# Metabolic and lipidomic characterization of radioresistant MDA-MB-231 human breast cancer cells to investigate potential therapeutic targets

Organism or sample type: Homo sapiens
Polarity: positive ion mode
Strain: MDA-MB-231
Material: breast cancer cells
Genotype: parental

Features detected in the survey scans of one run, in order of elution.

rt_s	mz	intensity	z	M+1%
50	1014.8	2.1e4	-	-
50	782.7	3.2e4	-	-
50	1038.3	2.2e4	1	73
50	704.3	2.0e4	-	-
50	577.6	1.9e4	-	-
50	537.2	1.7e4	-	-
50	816.7	2.9e4	-	-
50	825.2	2.6e4	-	-
50	593.9	2.5e4	-	-
50	833.4	2.3e4	-	-
50	626.5	2.1e4	-	-
50	703.4	2.0e4	-	-
50	627.6	1.9e4	-	-
50	944.0	1.9e4	1	79
50	838.5	1.8e4	-	-
50	577.2	1.8e4	-	-
50	598.3	1.8e4	-	-
50	594.4	3.3e4	-	-
50	579.2	2.9e4	-	-
50	734.5	2.6e4	1	47
50	798.7	2.4e4	-	-
50	796.3	2.3e4	-	-
50	826.9	2.2e4	-	-
50	612.3	2.1e4	-	-
50	820.9	2.1e4	1	68
50	642.2	2.1e4	-	-
50	1168.3	2.0e4	-	-
50	772.9	1.9e4	-	-
50	780.3	1.7e4	-	-
50	818.1	3.1e4	-	-
50	986.4	2.2e4	1	47
50	612.8	2.0e4	-	-
50	522.8	1.9e4	-	-
50	638.5	1.9e4	-	-
50	584.6	1.8e4	-	-
51	532.1	2.8e4	1	42
51	780.5	2.4e4	-	-
51	823.0	2.1e4	-	-
51	774.8	1.9e4	-	-
51	1068.3	1.9e4	-	-
51	1168.1	1.7e4	-	-
51	985.2	2.5e4	-	-
51	774.6	2.2e4	-	-
51	504.5	1.8e4	-	-
51	610.3	3.0e4	-	-
51	611.8	2.8e4	-	-
51	721.4	2.5e4	-	-
51	744.4	1.8e4	-	-
51	733.5	3.3e4	-	-
51	820.6	3.2e4	-	-
51	746.5	2.7e4	-	-
51	613.0	2.4e4	-	-
51	834.9	2.2e4	1	74
51	834.4	2.0e4	-	-
51	776.0	1.9e4	-	-
51	748.6	1.8e4	-	-
51	896.9	1.7e4	-	-
51	563.2	3.4e4	-	-
51	578.8	3.3e4	-	-
51	808.5	2.5e4	-	-
51	748.4	2.3e4	-	-
51	1036.9	1.8e4	-	-
51	816.6	3.1e4	-	-
51	564.2	2.2e4	-	-
51	590.9	2.2e4	-	-
51	823.0	2.1e4	-	-
51	811.6	2.1e4	-	-
51	812.5	2.0e4	-	-
51	586.1	1.9e4	-	-
51	703.1	1.9e4	-	-
51	564.5	1.9e4	-	-
51	773.8	1.7e4	-	-
51	638.9	1.7e4	-	-
51	784.6	3.4e4	-	-
51	762.5	3.2e4	-	-
51	625.2	2.9e4	-	-
51	608.3	2.7e4	-	-
51	895.7	2.7e4	-	-
51	832.9	2.7e4	-	-
51	985.3	2.3e4	-	-
51	985.8	2.2e4	-	-
51	825.7	1.8e4	-	-
51	622.4	1.8e4	-	-
52	734.5	3.1e4	-	-
52	768.4	2.8e4	-	-
52	1015.5	2.1e4	1	53
52	684.0	2.1e4	-	-
52	810.2	1.8e4	-	-
52	1071.4	1.6e4	-	-
52	785.2	3.2e4	-	-
52	782.5	2.9e4	-	-
52	608.0	2.7e4	-	-
52	641.1	2.5e4	-	-
52	1169.3	2.3e4	-	-
52	796.2	2.3e4	-	-
52	508.6	2.3e4	-	-
52	1127.9	2.2e4	-	-
52	1055.5	1.7e4	1	88
52	1095.8	1.6e4	-	-
52	720.1	3.4e4	-	-
52	805.6	2.4e4	-	-
52	1008.5	2.4e4	-	-
52	576.4	2.2e4	-	-
52	606.3	1.9e4	-	-
52	580.1	1.8e4	-	-
52	798.4	1.7e4	-	-
52	593.1	3.2e4	-	-
52	808.5	2.5e4	-	-
52	1169.3	2.3e4	-	-
52	612.9	2.3e4	-	-
52	706.7	1.8e4	-	-
52	625.6	1.7e4	-	-
52	1057.9	1.6e4	-	-
52	781.2	2.4e4	-	-
52	810.5	2.4e4	-	-
52	843.3	2.0e4	-	-
52	809.1	2.0e4	-	-
52	633.1	1.9e4	-	-
52	1071.8	1.7e4	-	-
52	817.0	3.4e4	-	-
52	1036.7	2.2e4	-	-
52	747.6	2.1e4	-	-
52	831.9	2.0e4	-	-
52	565.1	2.0e4	-	-
52	607.4	2.0e4	-	-
52	613.3	1.9e4	-	-
52	768.1	1.7e4	-	-
52	778.2	1.7e4	1	70
52	1009.2	3.3e4	-	-
52	626.8	2.6e4	-	-
52	585.2	2.3e4	-	-
52	623.2	2.0e4	-	-
52	1055.9	1.8e4	-	-
52	596.5	1.7e4	-	-
52	749.3	1.7e4	-	-
52	986.3	1.7e4	1	83
53	774.7	2.6e4	-	-
53	1052.0	2.5e4	-	-
53	734.2	2.4e4	-	-
53	831.8	2.0e4	-	-
53	806.1	1.8e4	-	-
53	762.3	2.8e4	-	-
53	626.1	2.4e4	-	-
53	577.9	2.3e4	-	-
53	623.0	2.2e4	-	-
53	780.6	1.9e4	1	59
53	798.1	1.9e4	-	-
53	809.7	1.7e4	-	-
53	605.2	1.7e4	-	-
53	812.6	2.0e4	-	-
53	600.8	1.7e4	-	-
53	817.7	3.0e4	-	-
53	579.1	2.8e4	-	-
53	537.1	2.3e4	-	-
53	1054.8	1.7e4	-	-
53	678.6	1.7e4	-	-
53	809.5	2.3e4	-	-
53	1041.9	1.9e4	-	-
53	1072.1	1.9e4	1	92
53	687.3	1.8e4	-	-
53	792.0	1.7e4	-	-
53	794.0	1.7e4	-	-
53	683.9	2.1e4	-	-
53	630.9	2.0e4	-	-
53	783.5	1.9e4	-	-
53	616.3	1.9e4	-	-
53	810.1	1.9e4	-	-
53	795.6	1.8e4	-	-
53	1033.1	1.8e4	-	-
53	759.6	2.6e4	-	-
53	822.4	2.3e4	-	-
53	790.3	2.2e4	-	-
53	746.1	2.0e4	-	-
53	630.9	1.8e4	-	-
53	719.3	1.7e4	-	-
53	614.8	2.4e4	-	-
53	896.0	2.2e4	-	-
53	719.5	2.0e4	-	-
53	772.6	1.9e4	-	-
53	598.0	1.6e4	-	-
54	768.5	2.6e4	-	-
54	822.6	2.2e4	-	-
54	590.6	2.2e4	-	-
54	522.5	1.9e4	-	-
54	692.5	1.9e4	-	-
54	826.2	1.8e4	-	-
54	624.3	1.7e4	-	-
54	774.7	2.7e4	-	-
54	748.4	2.3e4	1	73
54	706.5	2.3e4	1	64
54	824.5	2.2e4	-	-
54	833.9	2.1e4	-	-
54	833.8	2.0e4	-	-
54	842.3	2.0e4	-	-
54	896.8	2.0e4	-	-
54	834.8	2.5e4	-	-
54	799.4	2.0e4	-	-
54	986.0	1.9e4	-	-
54	610.0	3.2e4	-	-
54	747.6	2.0e4	-	-
54	617.1	2.0e4	-	-
54	826.5	1.9e4	-	-
54	827.2	1.8e4	-	-
54	1072.9	1.7e4	-	-
54	576.7	2.7e4	-	-
54	576.0	2.3e4	-	-
54	577.3	1.9e4	-	-
54	808.7	1.8e4	-	-
54	686.3	1.7e4	-	-
54	609.1	3.4e4	-	-
54	758.9	2.9e4	-	-
54	1035.9	2.2e4	-	-
54	810.7	2.0e4	-	-
54	836.3	1.8e4	1	73
54	773.4	1.7e4	-	-
54	746.6	3.2e4	1	53
54	896.4	2.5e4	-	-
54	687.0	2.0e4	-	-
54	590.4	1.8e4	-	-
54	750.4	1.7e4	-	-
54	772.7	1.7e4	-	-
54	842.9	1.7e4	-	-
54	718.5	3.4e4	-	-
54	532.1	2.9e4	-	-
54	833.1	2.2e4	-	-
54	769.4	1.9e4	-	-
54	685.1	1.6e4	-	-
55	760.0	3.0e4	-	-
55	895.9	2.4e4	-	-
55	792.8	1.8e4	-	-
55	817.4	2.6e4	-	-
55	1035.4	2.2e4	-	-
55	813.6	2.0e4	-	-
55	983.2	1.7e4	-	-
55	1054.4	1.7e4	-	-
55	734.6	2.9e4	-	-
55	576.3	2.4e4	-	-
55	815.5	1.9e4	-	-
55	598.6	1.9e4	1	61
55	584.8	1.8e4	-	-
55	784.0	1.7e4	-	-
55	812.3	2.2e4	-	-
55	769.7	2.0e4	-	-
55	783.2	2.0e4	-	-
55	614.5	1.9e4	-	-
55	791.4	1.9e4	-	-
55	562.6	1.9e4	-	-
55	799.6	1.8e4	-	-
55	733.1	1.8e4	-	-
55	623.2	1.7e4	-	-
55	780.6	1.7e4	-	-
55	814.7	2.2e4	-	-
55	1170.4	1.8e4	-	-
55	822.1	2.1e4	-	-
55	1070.8	2.0e4	-	-
55	748.3	1.8e4	-	-
55	1041.0	1.7e4	-	-
55	624.9	2.7e4	-	-
55	1008.9	2.3e4	-	-
55	775.3	2.1e4	-	-
55	794.5	1.8e4	-	-
55	1039.4	1.8e4	-	-
55	642.7	1.7e4	-	-
55	614.2	1.7e4	-	-
55	578.2	2.9e4	-	-
55	895.5	2.3e4	-	-
55	624.5	2.2e4	-	-
56	627.0	3.1e4	-	-
56	593.1	3.1e4	-	-
56	820.7	2.6e4	-	-
56	613.1	2.1e4	-	-
56	625.4	1.9e4	-	-
56	776.3	1.7e4	-	-
56	718.8	1.7e4	-	-
56	734.5	2.8e4	-	-
56	799.9	2.7e4	-	-
56	1010.0	2.5e4	-	-
56	563.6	2.3e4	-	-
56	794.5	2.0e4	-	-
56	768.8	1.8e4	-	-
56	595.3	3.2e4	-	-
56	562.9	2.9e4	1	54
56	627.0	2.8e4	-	-
56	598.5	2.2e4	-	-
56	564.2	2.2e4	-	-
56	829.8	1.8e4	-	-
56	623.1	1.7e4	-	-
56	805.7	1.7e4	-	-
56	1034.5	1.7e4	-	-
56	580.3	1.6e4	-	-
56	686.0	1.6e4	-	-
56	1168.4	2.3e4	-	-
56	783.7	2.0e4	-	-
56	508.9	1.9e4	-	-
56	806.4	1.9e4	-	-
56	834.8	1.7e4	-	-
56	643.7	1.7e4	-	-
56	733.6	3.1e4	-	-
56	782.2	2.3e4	-	-
56	797.9	2.0e4	-	-
56	565.1	1.8e4	-	-
56	639.1	1.8e4	-	-
56	1013.8	3.3e4	-	-
56	805.0	3.0e4	-	-
56	592.4	2.7e4	-	-
56	795.5	2.6e4	-	-
56	758.1	2.5e4	-	-
56	826.3	2.0e4	-	-
56	1088.5	1.8e4	-	-
56	749.2	1.6e4	-	-
56	610.1	3.0e4	-	-
56	816.8	3.0e4	-	-
56	578.1	2.7e4	-	-
56	834.3	2.5e4	-	-
56	1036.4	2.2e4	-	-
56	622.8	1.8e4	-	-
56	1009.9	2.9e4	-	-
56	532.2	2.9e4	-	-
56	721.4	2.2e4	-	-
56	576.0	2.1e4	-	-
56	616.8	1.9e4	-	-
56	793.3	1.7e4	-	-
57	811.4	1.9e4	-	-
57	687.5	2.3e4	-	-
57	986.4	2.2e4	-	-
57	1036.7	1.9e4	-	-
57	522.1	1.8e4	-	-
57	550.3	1.8e4	-	-
57	816.3	2.5e4	-	-
57	798.1	2.4e4	-	-
57	790.7	2.0e4	1	54
57	522.9	1.8e4	-	-
57	1034.3	1.8e4	-	-
57	822.7	2.4e4	1	71
57	798.5	2.2e4	-	-
57	676.7	1.9e4	-	-
57	684.0	1.8e4	-	-
57	615.7	1.7e4	-	-
57	522.8	1.7e4	-	-
57	986.3	1.7e4	-	-
57	817.2	3.1e4	-	-
57	808.5	2.8e4	1	67
57	772.7	2.2e4	-	-
57	746.2	2.0e4	-	-
57	811.4	1.8e4	-	-
57	778.3	1.7e4	-	-
57	623.2	1.6e4	-	-
57	609.7	2.9e4	-	-
57	508.6	2.6e4	-	-
57	595.6	2.5e4	-	-
57	703.5	2.1e4	-	-
57	812.6	1.9e4	-	-
57	830.8	1.9e4	-	-
57	784.1	2.9e4	-	-
57	762.3	2.7e4	-	-
57	808.8	2.3e4	-	-
57	777.5	1.9e4	-	-
57	766.4	1.7e4	-	-
57	1009.3	3.0e4	-	-
57	824.9	2.5e4	-	-
57	690.4	1.7e4	-	-
58	758.9	3.0e4	-	-
58	821.3	2.7e4	-	-
58	798.8	2.4e4	-	-
58	810.5	2.3e4	-	-
58	734.1	1.9e4	-	-
58	734.5	3.3e4	-	-
58	895.5	2.7e4	-	-
58	815.0	2.7e4	-	-
58	747.5	2.3e4	-	-
58	832.0	2.2e4	-	-
58	896.8	2.0e4	1	59
58	585.2	2.0e4	1	60
58	777.0	1.8e4	-	-
58	805.3	3.0e4	-	-
58	768.4	2.2e4	-	-
58	1037.3	2.2e4	-	-
58	834.7	2.0e4	-	-
58	1168.1	1.9e4	-	-
58	564.2	1.9e4	-	-
58	1057.1	1.7e4	-	-
58	623.0	2.1e4	-	-
58	825.5	2.1e4	-	-
58	828.4	2.0e4	-	-
58	590.9	1.9e4	-	-
58	810.2	1.7e4	-	-
58	818.2	3.3e4	-	-
58	823.0	2.2e4	-	-
58	817.9	3.0e4	-	-
58	579.7	2.2e4	-	-
58	735.5	2.0e4	-	-
58	599.0	1.7e4	-	-
58	757.9	2.8e4	-	-
58	821.4	2.2e4	-	-
58	686.3	2.0e4	-	-
58	628.8	1.9e4	-	-
58	805.5	1.8e4	-	-
58	639.7	1.8e4	-	-
58	759.3	3.1e4	-	-
58	733.2	2.2e4	-	-
